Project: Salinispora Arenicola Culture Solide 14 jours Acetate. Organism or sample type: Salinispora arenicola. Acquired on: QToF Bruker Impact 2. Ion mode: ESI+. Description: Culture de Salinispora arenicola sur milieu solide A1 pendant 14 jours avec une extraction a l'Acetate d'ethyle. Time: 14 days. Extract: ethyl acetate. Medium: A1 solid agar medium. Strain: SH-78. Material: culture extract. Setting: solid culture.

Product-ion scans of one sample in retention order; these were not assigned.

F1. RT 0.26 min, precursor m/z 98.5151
55.9345 / 73%
57.9330 / 29%
71.9272 / 25%
72.9360 / 27%
84.0142 / 10%
86.0054 / 25%
87.0038 / 46%
88.1033 / 72%
89.9397 / 11%
90.9449 / 18%
96.0108 / 100%
97.0101 / 24%

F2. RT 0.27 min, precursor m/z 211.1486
69.0699 / 13%
70.0649 / 100%
80.9457 / 20%
86.0967 / 78%
91.0515 / 18%
98.0594 / 68%
108.9576 / 10%
114.0907 / 56%
116.9652 / 46%
125.0716 / 8%
137.9815 / 9%
138.1276 / 61%
144.9618 / 25%
145.9635 / 9%
154.0270 / 12%
154.0727 / 43%
155.1451 / 10%
155.1537 / 15%
160.9227 / 11%
165.9731 / 8%
166.1246 / 9%
166.1488 / 9%
167.0607 / 9%
167.9773 / 8%
168.0663 / 10%
168.9860 / 8%
169.0749 / 24%
169.0818 / 14%
181.9912 / 11%
183.1485 / 68%
184.1662 / 12%
190.9992 / 9%
192.0665 / 9%
193.0768 / 10%
194.1148 / 12%
203.9526 / 10%

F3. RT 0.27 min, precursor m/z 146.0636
55.9348 / 3%
65.0393 / 7%
87.8838 / 4%
89.0378 / 6%
90.0464 / 15%
91.0539 / 82%
92.0581 / 8%
97.0070 / 6%
108.9586 / 5%
108.9629 / 6%
117.0569 / 37%
118.0648 / 100%
119.0684 / 8%
146.0597 / 10%

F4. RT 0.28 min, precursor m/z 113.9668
45.0542 / 6%
45.9934 / 3%
51.9390 / 4%
55.9333 / 8%
59.9326 / 7%
60.0435 / 5%
69.0347 / 5%
72.9366 / 15%
75.9836 / 4%
88.9482 / 4%
90.9459 / 38%
95.9500 / 7%
96.0071 / 3%
98.0070 / 8%
106.9650 / 7%
107.9478 / 4%
108.9581 / 100%
109.9571 / 6%
110.0148 / 4%
110.9629 / 4%

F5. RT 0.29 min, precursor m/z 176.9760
46.0668 / 19%
51.9392 / 19%
56.9413 / 16%
81.0450 / 22%
91.0538 / 100%
97.0066 / 60%
104.0504 / 28%
105.0677 / 31%
106.0646 / 16%
106.9901 / 22%
107.0859 / 22%
108.9580 / 34%
117.0573 / 15%
118.0644 / 62%
119.0462 / 22%
121.0637 / 16%
123.9485 / 24%
126.9680 / 17%
130.9459 / 16%
131.0704 / 29%
132.0473 / 18%
132.0841 / 34%
132.9589 / 17%
136.0796 / 16%
136.9500 / 26%
140.9515 / 19%
143.0726 / 16%
146.9598 / 31%
152.9785 / 22%
153.9561 / 31%
154.9651 / 49%
159.9809 / 20%
162.0548 / 18%
169.9478 / 17%
175.0855 / 24%
175.1440 / 26%

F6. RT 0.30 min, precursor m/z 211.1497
70.0649 / 100%
72.0431 / 9%
80.9451 / 9%
86.0966 / 81%
87.1024 / 7%
90.9491 / 12%
98.0598 / 54%
99.0623 / 7%
99.0708 / 8%
108.9588 / 15%
114.0904 / 47%
116.9678 / 34%
122.1016 / 7%
127.0875 / 9%
138.1268 / 44%
140.0459 / 8%
143.1240 / 13%
144.9603 / 24%
146.9648 / 21%
149.9451 / 7%
151.0756 / 8%
153.0663 / 8%
154.0741 / 47%
155.1524 / 23%
165.1031 / 9%
166.9839 / 7%
167.0591 / 17%
167.9732 / 10%
169.0729 / 18%
183.1502 / 80%
185.0676 / 12%
185.0854 / 9%
188.9861 / 7%
193.0775 / 7%
194.1159 / 15%
204.9508 / 7%

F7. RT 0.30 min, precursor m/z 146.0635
89.0381 / 5%
90.0472 / 7%
91.0539 / 70%
92.0590 / 3%
97.0083 / 5%
117.0578 / 33%
118.0650 / 100%
119.0672 / 5%
136.9563 / 4%

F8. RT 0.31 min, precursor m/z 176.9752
55.9366 / 35%
72.9382 / 27%
90.9476 / 18%
91.0546 / 100%
92.9001 / 17%
97.0077 / 17%
103.0559 / 21%
105.0699 / 38%
108.9619 / 34%
117.0558 / 18%
118.0649 / 52%
119.0495 / 22%
123.9449 / 25%
125.0066 / 44%
126.9710 / 29%
128.9522 / 27%
130.0642 / 20%
130.0997 / 18%
132.0299 / 20%
135.9554 / 49%
136.0770 / 38%
146.9604 / 38%
147.9662 / 24%
148.0195 / 19%
149.1123 / 25%
151.0840 / 18%
151.0967 / 17%
151.9375 / 21%
153.9540 / 29%
160.0734 / 27%
160.0788 / 21%
160.0882 / 25%
164.9466 / 19%
169.9489 / 21%
169.9997 / 23%
174.9842 / 18%

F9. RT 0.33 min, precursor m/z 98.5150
55.0561 / 73%
55.9399 / 27%
57.9019 / 16%
57.9372 / 16%
59.0598 / 54%
71.9297 / 59%
72.9355 / 16%
85.9359 / 59%
87.0039 / 92%
87.0132 / 17%
88.9534 / 30%
90.9478 / 100%
96.0102 / 29%
97.0093 / 40%

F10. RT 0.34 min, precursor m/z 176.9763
55.9349 / 29%
69.0338 / 16%
69.0712 / 15%
73.0277 / 18%
79.0533 / 17%
89.0385 / 24%
90.9480 / 16%
91.0543 / 100%
97.0072 / 35%
102.0170 / 30%
104.0479 / 32%
105.0697 / 55%
106.9912 / 18%
108.9562 / 18%
115.0510 / 20%
117.0573 / 18%
118.0647 / 46%
119.0475 / 25%
119.0931 / 25%
120.0491 / 18%
121.0668 / 32%
123.0466 / 21%
125.0037 / 37%
125.9605 / 28%
130.0690 / 17%
130.0739 / 15%
131.9510 / 15%
136.0757 / 26%
146.9609 / 44%
147.9635 / 15%
148.9893 / 18%
151.9630 / 20%
153.9554 / 24%
160.0750 / 20%
169.9482 / 20%
175.0896 / 16%

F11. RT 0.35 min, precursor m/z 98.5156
55.9340 / 34%
57.9324 / 12%
57.9367 / 11%
69.9325 / 12%
72.9377 / 13%
73.9365 / 13%
82.0630 / 9%
87.0047 / 19%
90.9484 / 100%
93.9529 / 21%
95.0176 / 13%
96.0090 / 29%
97.0125 / 18%

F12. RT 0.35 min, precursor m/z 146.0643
89.0383 / 4%
90.0453 / 6%
91.0538 / 76%
92.0580 / 6%
108.9570 / 9%
117.0573 / 34%
118.0649 / 100%
119.0709 / 9%
126.9671 / 4%
136.9573 / 3%

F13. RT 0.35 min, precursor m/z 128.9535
44.9905 / 6%
45.0360 / 20%
53.9379 / 10%
55.0171 / 7%
55.9342 / 100%
56.0493 / 9%
56.9333 / 6%
57.9365 / 8%
58.0286 / 5%
58.0647 / 19%
69.0331 / 14%
71.9311 / 20%
78.9982 / 20%
85.0578 / 12%
85.0775 / 11%
88.0674 / 7%
88.0751 / 27%
89.0375 / 8%
90.9465 / 6%
97.0072 / 83%
98.0577 / 7%
100.0228 / 5%
105.9354 / 6%
107.9523 / 8%
108.9598 / 22%
110.0597 / 11%
114.1047 / 5%
116.9474 / 5%
118.9649 / 13%
120.0580 / 11%
123.9441 / 23%
125.0021 / 7%
125.9613 / 29%
126.9534 / 10%
126.9693 / 28%
127.0461 / 13%

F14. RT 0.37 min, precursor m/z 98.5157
55.9337 / 45%
56.9651 / 24%
57.9336 / 22%
58.0280 / 64%
59.9303 / 32%
60.9075 / 29%
71.9327 / 60%
72.9372 / 80%
82.0723 / 15%
87.0037 / 49%
87.0675 / 18%
89.9648 / 21%
90.9476 / 38%
91.9641 / 21%
92.9872 / 100%
93.9585 / 58%
96.0118 / 25%
96.9944 / 22%

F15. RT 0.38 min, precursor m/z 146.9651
65.0377 / 4%
89.0379 / 11%
90.0462 / 10%
91.0542 / 70%
92.0572 / 7%
97.0088 / 3%
108.9559 / 6%
117.0572 / 26%
118.0650 / 100%
119.0677 / 13%
125.9629 / 3%

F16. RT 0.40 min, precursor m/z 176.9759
55.9353 / 19%
67.0406 / 21%
72.9364 / 21%
87.0425 / 18%
88.9388 / 17%
90.9473 / 47%
91.0543 / 100%
105.0507 / 27%
105.0693 / 51%
106.0644 / 19%
108.9590 / 78%
114.9709 / 22%
117.0568 / 20%
118.0671 / 36%
121.0654 / 24%
122.0966 / 18%
125.9608 / 36%
128.9532 / 24%
130.0644 / 33%
132.0467 / 27%
133.1031 / 16%
135.9438 / 27%
135.9514 / 16%
136.0744 / 27%
138.0368 / 31%
146.9618 / 48%
147.0983 / 18%
148.0292 / 17%
149.1006 / 19%
151.9624 / 18%
154.9653 / 19%
160.0731 / 27%
162.1067 / 20%
166.9912 / 17%
171.9515 / 24%
174.9841 / 16%

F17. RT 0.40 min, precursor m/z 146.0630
89.0377 / 6%
90.0462 / 6%
91.0540 / 58%
92.0574 / 4%
108.9577 / 3%
117.0575 / 19%
118.0649 / 100%
119.0688 / 6%
146.0591 / 5%

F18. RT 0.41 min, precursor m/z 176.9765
53.0401 / 18%
55.9345 / 51%
72.9356 / 23%
78.9517 / 32%
90.9466 / 30%
91.0536 / 86%
97.0073 / 75%
98.9834 / 20%
103.0572 / 20%
104.0576 / 30%
105.0696 / 100%
108.9588 / 59%
115.0545 / 20%
117.0630 / 18%
118.0645 / 87%
119.0488 / 36%
119.0692 / 18%
120.0446 / 30%
121.0640 / 23%
123.9449 / 22%
125.0003 / 41%
133.9505 / 19%
134.9501 / 22%
135.9486 / 24%
136.0753 / 34%
143.9227 / 19%
146.9643 / 71%
148.0188 / 23%
148.0251 / 26%
151.0878 / 19%
153.9554 / 19%
153.9664 / 39%
158.0234 / 29%
160.0812 / 33%
166.0372 / 22%
170.9812 / 23%

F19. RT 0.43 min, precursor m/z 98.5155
55.0189 / 50%
55.0546 / 46%
55.9342 / 19%
56.0494 / 19%
57.9071 / 93%
72.9388 / 50%
81.0427 / 33%
81.9373 / 17%
83.0465 / 21%
87.0034 / 83%
90.9473 / 100%
94.0126 / 16%
96.0116 / 23%
97.0113 / 16%

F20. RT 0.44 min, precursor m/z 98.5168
54.9382 / 32%
55.0538 / 55%
55.9335 / 83%
56.0526 / 71%
71.9341 / 18%
72.9379 / 48%
82.0656 / 18%
87.0044 / 61%
89.9508 / 18%
90.9497 / 55%
92.9480 / 18%
96.0127 / 100%
97.0112 / 22%

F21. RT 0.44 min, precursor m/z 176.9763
55.9346 / 31%
91.0555 / 100%
92.9020 / 16%
95.0477 / 16%
96.9386 / 26%
97.0086 / 16%
103.0557 / 30%
107.9528 / 22%
108.9567 / 36%
115.0533 / 34%
116.9734 / 42%
117.0572 / 29%
118.0656 / 89%
119.0476 / 20%
119.9482 / 16%
121.0665 / 20%
122.0684 / 20%
125.0023 / 53%
125.9629 / 21%
126.9674 / 32%
128.9214 / 17%
130.0626 / 51%
132.0437 / 18%
132.0815 / 25%
132.1060 / 33%
136.0788 / 20%
138.0395 / 24%
141.0377 / 17%
146.9620 / 38%
148.9606 / 17%
153.9543 / 50%
160.0773 / 30%
168.9894 / 20%
169.9464 / 22%
174.0637 / 18%
175.0593 / 26%

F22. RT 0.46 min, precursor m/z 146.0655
65.0391 / 4%
89.0385 / 7%
90.0459 / 7%
91.0541 / 81%
108.9577 / 3%
117.0583 / 25%
118.0651 / 100%
119.0686 / 12%

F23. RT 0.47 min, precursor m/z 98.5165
50.0048 / 67%
55.9335 / 100%
56.0479 / 20%
57.9356 / 38%
63.9398 / 26%
69.0417 / 33%
72.9365 / 23%
80.0499 / 17%
80.9745 / 25%
81.9374 / 37%
86.9460 / 16%
87.0050 / 86%
91.9481 / 12%
96.0119 / 81%
96.0228 / 19%

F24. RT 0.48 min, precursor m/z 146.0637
89.0385 / 8%
90.0456 / 10%
91.0545 / 74%
92.0575 / 4%
97.0062 / 3%
108.9575 / 3%
117.0572 / 30%
118.0650 / 100%
119.0688 / 9%
146.0601 / 10%

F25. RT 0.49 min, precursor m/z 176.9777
55.9353 / 19%
79.0556 / 19%
90.9484 / 32%
91.0536 / 100%
92.0439 / 19%
92.8983 / 19%
97.0072 / 29%
103.0557 / 25%
105.0691 / 52%
106.0633 / 16%
106.9797 / 13%
108.9583 / 17%
115.0421 / 24%
115.0515 / 26%
116.9781 / 16%
117.0568 / 15%
118.0646 / 54%
119.0473 / 24%
121.0633 / 29%
125.0050 / 50%
125.9599 / 17%
128.9512 / 20%
130.0653 / 21%
130.0730 / 27%
131.0524 / 18%
131.9744 / 29%
132.0449 / 18%
132.0878 / 27%
134.9286 / 13%
136.0761 / 16%
146.9613 / 42%
151.9364 / 16%
153.9555 / 14%
160.0756 / 16%
164.9482 / 18%
175.1132 / 17%

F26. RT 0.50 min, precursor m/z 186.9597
55.9344 / 45%
72.9373 / 20%
84.9577 / 11%
86.0976 / 18%
88.9329 / 10%
89.9397 / 12%
90.9472 / 67%
97.9687 / 19%
106.0652 / 10%
108.9581 / 100%
109.9647 / 12%
113.9646 / 11%
118.9425 / 41%
121.9551 / 11%
123.0867 / 12%
123.9470 / 29%
124.9536 / 14%
125.9622 / 31%
126.9686 / 29%
128.9486 / 22%
130.0644 / 13%
131.9741 / 50%
136.9534 / 52%
139.0450 / 11%
145.9292 / 11%
146.9628 / 30%
148.9604 / 14%
153.9555 / 62%
154.9639 / 37%
154.9722 / 18%
159.9697 / 13%
160.9569 / 11%
163.9469 / 12%
176.9692 / 11%
177.9832 / 13%
181.9512 / 43%

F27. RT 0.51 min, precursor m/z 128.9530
53.0378 / 4%
55.0189 / 4%
55.0545 / 7%
55.9331 / 56%
61.9278 / 5%
62.0325 / 6%
69.9459 / 5%
70.0657 / 8%
71.9312 / 8%
81.0346 / 4%
82.0640 / 5%
84.0795 / 12%
85.0328 / 12%
87.9424 / 5%
88.0749 / 32%
88.9068 / 5%
90.9467 / 5%
97.0079 / 100%
100.0760 / 13%
102.0508 / 6%
105.0442 / 5%
105.9359 / 6%
107.9478 / 5%
107.9538 / 12%
108.9593 / 15%
109.9561 / 5%
113.1096 / 5%
116.9643 / 13%
120.0239 / 12%
123.9485 / 37%
124.9467 / 4%
125.0032 / 7%
125.9597 / 22%
126.9713 / 7%
127.0365 / 5%
127.0474 / 6%

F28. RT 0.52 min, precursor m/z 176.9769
55.9337 / 65%
72.9372 / 18%
82.0658 / 18%
88.9813 / 17%
90.9463 / 26%
91.0537 / 100%
93.0490 / 17%
97.0044 / 60%
105.0696 / 89%
108.9619 / 44%
117.0563 / 19%
118.0640 / 52%
118.0706 / 51%
119.0504 / 25%
120.0787 / 27%
121.0629 / 24%
124.9537 / 23%
125.0022 / 43%
125.9623 / 50%
128.9506 / 27%
130.0644 / 24%
132.9599 / 22%
133.9615 / 17%
134.0609 / 20%
136.0761 / 32%
138.0316 / 24%
142.0668 / 19%
145.0700 / 20%
146.9603 / 42%
148.9801 / 21%
152.9717 / 17%
153.9577 / 44%
153.9823 / 20%
155.9994 / 26%
160.0776 / 36%
174.9820 / 36%

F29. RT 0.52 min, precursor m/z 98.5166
53.9378 / 19%
55.0169 / 10%
55.9348 / 48%
57.9347 / 16%
70.0641 / 16%
71.9337 / 42%
72.9365 / 42%
80.9721 / 19%
84.0028 / 9%
87.0035 / 33%
90.9488 / 100%
96.0095 / 36%
97.0093 / 10%

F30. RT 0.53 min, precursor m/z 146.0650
55.9338 / 3%
65.0396 / 5%
89.0389 / 8%
90.0466 / 7%
90.9458 / 3%
91.0540 / 77%
92.0577 / 6%
108.9570 / 4%
117.0574 / 27%
118.0651 / 100%
119.0671 / 9%

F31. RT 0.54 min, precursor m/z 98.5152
54.9362 / 15%
55.0192 / 7%
55.9339 / 15%
57.9338 / 13%
69.0453 / 21%
71.9309 / 6%
72.9367 / 10%
87.0044 / 100%
87.0353 / 10%
88.0248 / 10%
90.9477 / 46%
91.0537 / 7%
96.0088 / 15%
97.0090 / 13%

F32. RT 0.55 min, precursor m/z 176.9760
60.0439 / 23%
90.9457 / 34%
91.0537 / 100%
92.9003 / 26%
97.0076 / 29%
103.0582 / 18%
104.0505 / 21%
105.0691 / 34%
106.0411 / 19%
106.9924 / 19%
108.9585 / 22%
110.9106 / 23%
118.0646 / 50%
119.0495 / 36%
121.0650 / 18%
123.0209 / 18%
124.9836 / 20%
125.0013 / 21%
125.9630 / 41%
128.0648 / 19%
130.0612 / 16%
131.9747 / 23%
132.8652 / 21%
137.9766 / 31%
138.0373 / 35%
139.9772 / 19%
140.9535 / 19%
146.9604 / 57%
148.9752 / 32%
151.0279 / 20%
153.9594 / 18%
158.0576 / 18%
164.9510 / 18%
166.0260 / 18%
171.0271 / 23%
174.9889 / 22%

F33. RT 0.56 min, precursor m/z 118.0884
45.0338 / 14%
55.0072 / 14%
55.0544 / 33%
55.9339 / 38%
56.0490 / 17%
58.0646 / 50%
59.0487 / 9%
59.0713 / 27%
60.0440 / 55%
72.0804 / 42%
85.0068 / 13%
89.9561 / 14%
89.9638 / 7%
90.9055 / 9%
90.9486 / 19%
91.0551 / 92%
94.0126 / 17%
96.0104 / 8%
96.9741 / 7%
97.0067 / 36%
102.0131 / 10%
102.0909 / 8%
103.9644 / 8%
104.0216 / 11%
106.0357 / 18%
107.9740 / 9%
108.9581 / 83%
109.9700 / 7%
112.9526 / 22%
113.9414 / 9%
113.9644 / 11%
114.0474 / 14%
114.9764 / 13%
115.0060 / 15%
115.0547 / 14%
118.0856 / 100%

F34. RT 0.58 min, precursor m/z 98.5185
53.0375 / 31%
54.9370 / 31%
55.9340 / 100%
55.9562 / 38%
56.9630 / 53%
63.9415 / 27%
72.0068 / 27%
81.9378 / 48%
87.0042 / 56%
88.0220 / 36%
89.9621 / 23%
90.9476 / 55%
91.0511 / 88%
94.9475 / 34%

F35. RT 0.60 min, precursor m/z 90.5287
53.9376 / 10%
55.9344 / 100%
56.9643 / 16%
59.9292 / 10%
68.9518 / 15%
71.9307 / 12%
72.9364 / 61%
81.9384 / 31%
87.0039 / 97%
87.8821 / 11%

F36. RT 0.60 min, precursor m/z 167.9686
55.9333 / 15%
58.0652 / 24%
67.0544 / 16%
70.0643 / 51%
80.0517 / 22%
80.9446 / 40%
84.9507 / 14%
84.9610 / 27%
85.0808 / 16%
89.9663 / 21%
92.0501 / 17%
102.9472 / 17%
102.9706 / 18%
103.0540 / 21%
109.0643 / 34%
114.9715 / 14%
115.0559 / 27%
116.9533 / 15%
116.9651 / 100%
117.9366 / 23%
117.9698 / 18%
119.9515 / 17%
120.9589 / 18%
120.9650 / 14%
120.9804 / 18%
121.0809 / 14%
134.9755 / 22%
138.9916 / 73%
139.9792 / 18%
140.9812 / 19%
145.9678 / 16%
148.9746 / 19%
154.9673 / 14%
156.9732 / 15%
157.9956 / 27%
162.0164 / 33%

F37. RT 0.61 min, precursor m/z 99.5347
55.9351 / 64%
56.9650 / 59%
57.0336 / 72%
57.9358 / 31%
58.0662 / 42%
60.0789 / 31%
74.0938 / 20%
74.1011 / 19%
84.9343 / 47%
87.0038 / 55%
88.0235 / 100%
90.9471 / 58%
91.0403 / 19%
91.9488 / 36%
92.9881 / 19%
94.9476 / 45%
96.0067 / 23%
97.0030 / 22%
97.0102 / 77%
98.0080 / 77%

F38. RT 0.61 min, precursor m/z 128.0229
46.0358 / 28%
53.9381 / 16%
55.0181 / 10%
55.0537 / 18%
55.9344 / 83%
56.9355 / 30%
71.9293 / 31%
81.0438 / 30%
82.0632 / 22%
82.0689 / 26%
84.0429 / 20%
84.0836 / 12%
88.9686 / 22%
88.9794 / 47%
90.9473 / 11%
95.0535 / 11%
97.0075 / 100%
97.9908 / 12%
100.0400 / 13%
102.0096 / 16%
106.9590 / 14%
108.0450 / 11%
108.9588 / 22%
108.9671 / 39%
110.0255 / 20%
112.0185 / 11%
113.9609 / 12%
116.9656 / 11%
118.9421 / 31%
120.0236 / 24%
120.9279 / 13%
123.9449 / 19%
125.0026 / 15%
125.1275 / 24%
125.9602 / 35%
126.0553 / 12%

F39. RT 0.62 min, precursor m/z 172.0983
53.9401 / 7%
69.0690 / 10%
71.9277 / 8%
82.0719 / 15%
86.0977 / 17%
89.9421 / 18%
90.9484 / 20%
97.0064 / 36%
97.0793 / 15%
98.0954 / 10%
105.9358 / 8%
108.9109 / 12%
108.9579 / 35%
111.9054 / 12%
118.9421 / 12%
119.9498 / 8%
120.9606 / 10%
123.9474 / 29%
125.9601 / 51%
126.9688 / 9%
128.0493 / 9%
128.1070 / 7%
130.0140 / 8%
130.9641 / 17%
130.9700 / 23%
136.9770 / 11%
145.0770 / 8%
146.0683 / 8%
146.9635 / 12%
148.0186 / 21%
148.9773 / 65%
150.0265 / 11%
154.9869 / 9%
156.0993 / 15%
167.9717 / 15%
172.0952 / 100%

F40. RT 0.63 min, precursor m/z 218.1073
55.0537 / 11%
67.0535 / 9%
79.0528 / 16%
81.0707 / 12%
82.0658 / 9%
83.0476 / 12%
93.0578 / 19%
94.0647 / 35%
96.0820 / 12%
97.0287 / 22%
106.0633 / 11%
108.0799 / 46%
110.0602 / 28%
111.0428 / 16%
112.0737 / 11%
116.9730 / 9%
122.0593 / 12%
124.0751 / 29%
125.0854 / 11%
126.0913 / 19%
128.0697 / 11%
136.0766 / 10%
138.0510 / 9%
138.0588 / 9%
144.1035 / 10%
146.9602 / 9%
154.0867 / 28%
155.0602 / 12%
162.0764 / 12%
172.1013 / 12%
182.0787 / 33%
182.0890 / 14%
183.0849 / 8%
199.1145 / 12%
200.0931 / 100%
208.0126 / 10%
